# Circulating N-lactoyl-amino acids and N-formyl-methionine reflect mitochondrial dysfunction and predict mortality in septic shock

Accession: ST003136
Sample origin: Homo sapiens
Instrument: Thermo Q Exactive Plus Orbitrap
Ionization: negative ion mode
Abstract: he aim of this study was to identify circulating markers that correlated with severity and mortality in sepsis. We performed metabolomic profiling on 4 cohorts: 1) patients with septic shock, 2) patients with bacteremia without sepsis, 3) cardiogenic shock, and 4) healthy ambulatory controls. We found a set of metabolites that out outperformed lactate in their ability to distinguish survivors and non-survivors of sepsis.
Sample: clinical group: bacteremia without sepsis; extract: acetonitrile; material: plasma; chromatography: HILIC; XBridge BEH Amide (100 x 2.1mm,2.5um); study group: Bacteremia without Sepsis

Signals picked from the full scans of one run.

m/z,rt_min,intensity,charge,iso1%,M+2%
246.008,1.46,1.9e7,1,9,5
199.170,1.46,4.4e6,-,-,-
126.905,1.46,4.3e6,-,-,-
112.986,1.46,4.3e6,-,-,-
101.061,1.46,3.8e6,1,6,-
197.155,1.46,3.1e6,-,-,-
129.056,1.46,2.9e6,-,-,-
230.013,1.47,2.4e8,1,8,4
187.007,1.47,5.0e6,1,8,4
224.062,1.47,4.8e6,2,23,-
242.013,1.47,3.8e6,1,9,4
195.139,1.47,3.2e6,1,14,-
115.040,1.47,3.0e6,1,6,-
232.059,1.47,2.0e6,2,18,-
258.008,1.47,1.6e6,1,10,-
421.223,1.49,4.8e6,1,26,-
864.576,1.49,1.3e6,1,55,-
164.035,1.49,1.2e6,-,-,-
868.607,1.49,1.2e6,1,46,15
260.023,1.51,1.5e7,1,10,4
293.176,1.51,1.1e7,1,17,2
193.123,1.51,4.7e6,1,11,-
840.576,1.51,3.3e6,1,50,-
183.139,1.51,1.7e6,1,9,-
150.056,1.53,8.3e7,1,9,-
169.123,1.53,5.3e6,1,12,-
239.165,1.53,1.1e6,1,20,-
816.576,1.55,8.3e6,1,48,23
162.056,1.55,4.5e6,1,9,-
766.539,1.55,1.7e6,1,46,13
762.508,1.55,1.5e6,1,46,-
844.607,1.55,1.3e6,1,52,18
738.508,1.55,1.3e6,1,47,-
799.561,1.55,1.1e6,1,44,25
157.123,1.57,5.8e6,1,8,-
279.614,1.57,5.1e6,2,27,-
180.103,1.57,1.7e6,1,11,-
148.040,1.59,7.2e6,1,8,-
246.075,1.59,6.2e6,2,25,-
213.150,1.59,3.0e6,1,12,-
455.248,1.59,2.0e6,1,26,-
167.108,1.59,1.7e6,1,12,-
167.035,1.59,1.6e6,-,-,-
215.165,1.59,1.3e6,1,12,-
194.046,1.59,1.2e6,1,10,-
227.997,1.59,1.2e6,1,8,-
165.092,1.61,3.0e7,1,11,-
280.622,1.61,8.3e6,2,28,-
143.108,1.61,7.4e6,1,9,-
187.134,1.61,3.6e6,1,10,-
107.050,1.61,1.9e6,-,-,-
151.040,1.61,1.7e6,1,9,-
185.118,1.61,1.3e6,1,10,-
163.040,1.61,1.2e6,-,-,-
163.076,1.61,1.0e6,1,10,-
211.134,1.61,1.0e6,-,-,-
253.145,1.61,1.0e6,-,-,-
498.290,1.63,3.1e6,1,33,-
182.046,1.63,2.1e6,1,9,-
129.056,1.65,9.7e7,1,7,1
141.092,1.69,3.1e6,1,9,-
458.003,1.69,2.0e6,1,14,92
582.378,1.69,1.7e6,1,28,-
410.108,1.69,9.9e5,1,20,-
254.623,1.71,1.0e7,2,28,-
580.362,1.71,1.2e6,1,35,-
146.966,1.71,1.1e6,-,-,-
554.346,1.73,5.2e6,1,28,6
578.347,1.73,1.6e6,1,30,-
255.631,1.77,1.3e7,2,29,-
87.009,1.77,3.9e6,-,-,-
512.269,1.77,1.3e6,1,29,4
90.019,1.79,2.8e6,-,-,-
146.966,1.79,2.0e6,-,-,-
179.057,1.81,2.1e6,1,8,-
87.009,1.83,5.3e6,1,3,-
114.020,1.83,1.4e6,1,4,-
129.031,1.83,1.0e6,1,4,-
205.044,1.85,6.1e6,1,10,4
90.019,1.85,3.2e6,-,-,-
254.982,1.93,2.7e6,1,6,4
155.002,1.95,2.3e6,1,3,4
115.040,1.99,1.9e7,1,6,1
429.234,1.99,5.8e6,-,-,-
385.208,1.99,3.0e6,1,19,3
474.264,1.99,1.1e6,1,20,-
116.929,1.99,1.0e6,-,-,-
165.056,2.02,3.8e6,1,10,-
473.261,2.04,5.3e6,-,-,-
430.238,2.04,1.2e6,1,18,-
151.040,2.06,1.3e7,1,9,-
517.287,2.06,3.8e6,1,23,5
561.313,2.06,1.9e6,1,28,-
80.917,2.10,1.1e7,-,-,-
178.844,2.10,1.8e6,-,-,-
78.919,2.12,9.2e6,-,-,-
93.035,2.12,4.3e6,1,7,-
180.842,2.12,1.7e6,-,-,-
182.825,2.12,1.4e6,-,-,-
72.993,2.16,3.2e6,1,3,-
100.004,2.16,1.8e6,1,4,-
80.917,2.20,1.0e7,-,-,-
121.030,2.20,1.0e6,1,9,-
142.917,2.20,1.0e6,-,-,-
80.917,2.24,7.4e6,-,-,-
107.050,2.24,2.1e6,-,-,-
554.346,2.24,1.8e6,-,-,-
151.051,2.24,1.5e6,1,7,-
101.025,2.28,3.4e6,1,5,-
267.124,2.34,4.6e6,1,15,1
131.071,2.34,2.9e6,1,7,-
174.056,2.36,1.8e6,1,10,-
130.066,2.38,1.2e6,-,-,-
141.017,2.44,3.2e6,-,-,-
512.269,2.53,2.3e6,1,31,-
204.067,2.53,2.1e6,1,13,-
119.017,2.53,1.3e6,-,-,-
255.631,2.55,2.8e7,2,28,-
165.042,2.55,1.2e7,1,6,2
115.040,2.55,6.3e6,1,6,-
287.612,2.55,1.2e6,2,36,-
236.093,2.55,1.0e6,1,14,-
87.009,2.57,6.6e6,-,-,-
471.242,2.57,5.9e6,1,27,3
94.981,2.57,4.2e6,-,-,-
328.162,2.57,3.7e6,2,39,-
90.019,2.57,3.7e6,-,-,-
254.623,2.57,3.2e6,2,28,-
85.005,2.57,1.1e6,-,-,-
288.620,2.59,2.7e7,2,31,-
172.958,2.59,2.4e6,-,-,-
289.617,2.59,2.0e6,2,30,-
253.615,2.59,2.0e6,2,24,-
116.929,2.59,1.9e6,-,-,-
349.167,2.59,1.6e6,2,43,-
206.082,2.59,1.2e6,1,17,-
448.307,2.61,1.6e7,1,29,5
553.248,2.61,9.6e6,1,32,6
331.176,2.61,1.1e6,1,14,-
197.068,2.63,9.8e6,1,8,-
87.009,2.65,6.4e7,1,3,1
90.019,2.65,4.2e7,-,-,-
149.028,2.65,2.0e6,1,6,5
117.056,2.71,2.8e7,-,-,-
87.009,2.73,4.0e7,-,-,-
131.071,2.83,1.1e6,-,-,-
117.056,2.89,2.7e7,1,6,-
152.029,2.89,4.9e6,-,-,-
330.084,2.91,1.8e6,1,17,2
214.022,2.97,1.0e6,1,8,-
151.026,2.99,1.1e8,1,5,-
303.060,2.99,1.8e7,1,10,1
152.023,2.99,1.7e6,1,6,-
131.071,2.99,1.3e6,1,8,2
83.025,2.99,1.2e6,1,4,-
325.042,2.99,1.2e6,1,11,-
262.620,3.04,1.4e6,2,26,-
141.017,3.10,4.3e6,1,4,-
141.092,3.12,1.6e6,1,8,-
187.003,3.18,1.4e6,1,6,35
135.031,3.20,1.6e7,1,6,-
191.020,3.20,3.9e6,1,8,1
129.019,3.20,2.9e6,1,5,-
171.008,3.20,2.3e6,1,6,33
286.925,3.20,1.2e6,1,6,96
279.039,3.21,6.7e7,1,10,31
238.049,3.21,6.4e6,1,8,33
243.062,3.21,5.8e6,1,10,1
177.023,3.21,4.5e6,1,7,5
134.895,3.21,3.1e6,-,-,-
188.035,3.21,1.6e6,1,12,-
150.887,3.21,1.1e6,-,-,-
111.020,3.21,1.0e6,-,-,-
178.051,3.23,4.7e7,1,10,1
148.028,3.23,1.2e7,-,-,-
214.028,3.23,1.9e6,1,11,37
134.061,3.23,1.3e6,1,9,-
112.052,3.25,5.7e7,1,4,-
92.928,3.25,7.2e6,-,-,-
96.970,3.25,1.5e6,-,-,-
94.925,3.27,5.2e6,-,-,-
279.099,3.27,4.2e6,1,15,2
197.068,3.27,2.5e6,1,8,-
148.028,3.29,2.0e7,1,4,35
283.069,3.29,1.0e7,1,9,1
255.135,3.29,2.4e6,1,14,-
319.045,3.29,1.8e6,1,11,29
239.093,3.29,1.4e6,1,14,-
193.062,3.29,1.0e6,1,10,-
181.051,3.31,2.6e7,1,10,1
176.039,3.31,1.9e6,-,-,-
190.054,3.31,1.8e6,1,8,5
164.058,3.33,1.0e6,-,-,-
281.055,3.39,2.1e7,1,10,32
157.037,3.45,1.8e6,1,5,-
305.055,3.47,2.1e6,1,13,33
198.954,3.53,1.0e6,-,-,-
526.248,3.55,9.9e5,1,31,-
262.620,3.61,2.2e6,-,-,-
124.991,3.61,1.6e6,-,-,-
